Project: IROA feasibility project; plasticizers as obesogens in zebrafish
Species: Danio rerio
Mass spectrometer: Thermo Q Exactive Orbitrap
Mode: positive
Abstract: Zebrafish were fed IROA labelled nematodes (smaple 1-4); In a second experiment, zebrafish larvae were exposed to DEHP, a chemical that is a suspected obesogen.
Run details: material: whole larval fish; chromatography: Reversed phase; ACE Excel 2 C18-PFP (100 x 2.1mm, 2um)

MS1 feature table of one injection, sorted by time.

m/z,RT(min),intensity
240.179,6.65,1.9e5
126.044,6.65,4.4e4
212.149,6.65,8.1e4
88.039,6.65,4.5e4
134.045,6.66,3.0e5
166.122,6.66,7.9e4
77.999,6.66,8.6e4
222.644,6.66,7.4e4
179.128,6.66,4.7e4
232.128,6.67,2.2e5
224.110,6.67,1.1e5
339.191,6.67,5.9e4
111.091,6.67,3.7e4
83.037,6.68,7.0e4
210.062,6.69,7.7e4
299.082,6.70,6.9e4
243.126,6.71,1.1e5
250.093,6.71,5.1e4
247.167,6.72,1.1e5
218.138,6.73,8.9e4
316.671,6.73,3.9e4
73.532,6.73,4.3e4
100.076,6.74,4.5e4
83.037,6.74,6.3e4
189.076,6.74,4.9e4
234.123,6.75,9.1e4
171.065,6.75,4.9e4
97.515,6.76,1.4e5
83.037,6.76,6.2e4
243.126,6.77,1.3e5
85.076,6.78,1.2e5
171.059,6.78,4.0e4
203.138,6.78,3.7e4
283.086,6.79,1.6e5
152.107,6.79,5.1e4
159.065,6.81,8.0e4
186.149,6.81,5.9e4
248.124,6.81,2.7e5
99.014,6.81,1.2e5
260.160,6.81,6.0e4
240.105,6.82,1.3e5
91.524,6.82,9.9e4
180.159,6.82,8.9e4
152.128,6.82,6.9e4
117.091,6.82,4.8e4
116.546,6.82,4.6e4
89.060,6.82,4.0e4
189.123,6.83,1.2e5
165.113,6.85,7.7e4
70.514,6.85,4.8e4
83.037,6.85,7.2e4
187.094,6.85,4.9e4
170.117,6.86,7.8e4
211.094,6.87,8.1e4
296.843,6.87,4.4e4
266.121,6.87,8.1e4
219.711,6.87,6.2e4
228.133,6.87,5.9e4
274.140,6.88,1.6e5
124.112,6.88,1.2e5
180.102,6.88,4.8e4
232.128,6.89,2.2e5
224.110,6.89,1.1e5
83.517,6.90,4.7e4
89.507,6.91,1.7e5
129.055,6.91,1.2e5
125.031,6.91,3.9e4
210.113,6.92,1.5e5
77.999,6.92,7.3e4
236.077,6.93,2.8e5
237.084,6.93,4.3e4
168.042,6.95,8.4e4
183.099,6.95,7.7e4
143.106,6.95,6.0e4
260.075,6.95,2.0e5
176.972,6.95,1.7e5
179.550,6.95,3.8e4
295.129,6.95,9.0e4
83.037,6.95,8.1e4
166.086,6.97,4.5e4
260.124,6.99,1.5e5
252.105,6.99,7.1e4
181.072,7.00,4.2e4
296.098,7.00,1.4e5
74.060,7.00,1.0e5
176.531,7.00,8.7e4
224.127,7.00,6.1e4
318.079,7.00,5.7e4
188.040,7.01,1.8e5
83.536,7.01,1.0e5
173.129,7.01,7.6e4
168.065,7.03,9.2e4
82.022,7.04,1.3e5
90.506,7.04,7.3e4
122.528,7.04,1.5e5
111.044,7.04,1.5e5
129.055,7.04,1.5e5
134.036,7.04,1.2e5
101.059,7.04,7.2e4
147.065,7.04,4.2e4
179.126,7.04,4.1e4
169.047,7.04,4.0e4
134.045,7.05,2.2e5
237.123,7.05,4.5e4
90.503,7.06,9.6e4
130.065,7.06,4.5e4
256.174,7.07,2.3e5
139.052,7.07,6.9e4
284.206,7.07,8.9e4
168.102,7.08,3.9e4
126.039,7.08,1.2e5
208.133,7.09,1.2e5
90.549,7.09,9.7e4
114.531,7.09,8.0e4
153.052,7.09,4.1e4
123.536,7.09,7.3e4
135.044,7.09,4.6e4
223.108,7.09,8.1e4
172.618,7.10,6.1e4
117.102,7.10,4.2e4
83.517,7.10,5.3e4
185.128,7.15,4.7e4
83.037,7.15,8.3e4
186.956,7.16,1.3e5
156.966,7.16,6.7e4
180.138,7.16,5.1e4
229.154,7.16,3.6e4
141.807,7.16,6.1e4
90.507,7.16,5.9e4
100.510,7.17,1.7e5
212.206,7.17,7.8e4
184.097,7.18,2.2e5
74.060,7.18,1.2e5
83.517,7.19,5.1e4
275.109,7.19,4.9e4
74.060,7.20,1.3e5
108.536,7.20,6.8e4
97.029,7.20,5.8e4
99.557,7.20,4.5e4
90.549,7.21,8.9e4
83.037,7.21,7.3e4
129.055,7.21,4.1e4
90.521,7.21,8.1e4
90.507,7.21,4.7e4
138.092,7.22,7.5e4
203.091,7.23,4.6e4
83.536,7.23,9.8e4
109.022,7.23,6.9e4
102.008,7.23,3.7e4
181.084,7.24,1.3e5
141.091,7.24,1.1e5
173.030,7.24,5.7e4
83.537,7.24,8.7e4
81.014,7.24,4.4e4
138.128,7.25,1.1e5
197.612,7.25,6.1e4
228.133,7.25,4.8e4
172.618,7.25,4.7e4
201.620,7.26,1.2e5
90.507,7.28,5.4e4
188.128,7.28,3.8e4
102.091,7.28,1.0e5
177.113,7.28,8.5e4
77.999,7.28,7.0e4
89.507,7.29,2.0e5
91.524,7.29,1.2e5
70.514,7.29,5.1e4
353.219,7.29,4.9e4
90.550,7.30,7.2e4
82.022,7.30,1.3e5
178.123,7.30,7.6e4
90.507,7.30,5.2e4
206.102,7.31,4.4e4
189.076,7.31,4.4e4
171.065,7.31,4.0e4
338.145,7.31,8.3e4
238.415,7.31,3.9e4
82.022,7.32,1.3e5
83.037,7.32,7.5e4
70.514,7.32,5.1e4
305.156,7.33,2.4e5
283.174,7.33,2.1e5
229.154,7.33,8.0e4
161.064,7.34,7.1e4
328.233,7.34,3.8e4
209.078,7.34,5.2e4
223.093,7.34,2.2e5
183.101,7.34,7.8e4
246.169,7.34,4.1e4
168.065,7.34,4.0e4
239.067,7.34,3.7e4
83.517,7.35,6.5e4
102.062,7.35,3.8e4
83.037,7.36,7.9e4
225.109,7.37,8.9e4
253.118,7.37,5.3e4
121.966,7.37,3.9e4
139.123,7.38,7.3e4
108.536,7.39,4.2e4
167.034,7.39,3.9e4
